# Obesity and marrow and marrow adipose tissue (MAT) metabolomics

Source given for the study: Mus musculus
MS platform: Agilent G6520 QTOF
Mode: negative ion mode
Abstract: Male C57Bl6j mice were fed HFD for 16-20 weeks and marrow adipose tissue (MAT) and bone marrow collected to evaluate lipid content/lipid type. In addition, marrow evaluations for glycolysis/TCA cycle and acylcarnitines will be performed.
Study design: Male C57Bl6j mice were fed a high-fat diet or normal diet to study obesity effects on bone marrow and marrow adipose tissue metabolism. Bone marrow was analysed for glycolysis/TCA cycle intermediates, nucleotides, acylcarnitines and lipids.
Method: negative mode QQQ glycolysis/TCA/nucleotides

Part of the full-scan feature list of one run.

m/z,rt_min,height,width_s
458.230,19.95,8.5e2,17
499.284,19.97,1.5e3,59
491.274,19.97,1.4e3,109
532.319,19.97,1.3e3,65
304.065,19.99,1.3e3,41
397.868,19.99,1.2e3,96
275.104,19.99,1.1e3,26
326.024,20.00,1.2e3,13
332.138,20.00,8.6e2,23
263.056,20.00,7.5e2,8
477.271,20.02,1.4e3,32
196.998,20.02,7.4e2,33
415.182,20.04,9.8e2,11
130.994,20.05,1.3e3,15
261.060,20.05,1.2e3,25
128.036,20.05,9.1e2,33
517.288,20.07,1.6e3,26
431.179,20.07,8.8e2,14
209.065,20.10,8.7e2,26
237.010,20.12,1.6e3,8
155.037,20.12,1.3e3,9
291.101,20.12,7.4e2,34
272.889,20.14,1.0e3,31
675.353,20.14,7.7e2,22
372.872,20.14,7.5e2,15
288.070,20.15,1.2e3,37
445.254,20.15,1.0e3,6
665.341,20.15,7.8e2,11
531.307,20.17,1.4e3,59
156.947,20.17,9.0e2,26
173.077,20.17,7.5e2,30
500.271,20.19,7.7e2,12
447.270,20.20,1.2e3,15
389.126,20.20,1.1e3,10
317.099,20.20,1.0e3,27
581.352,20.20,7.4e2,29
275.109,20.22,8.3e2,36
565.276,20.22,8.2e2,5
346.093,20.22,7.4e2,6
212.931,20.23,1.2e3,7
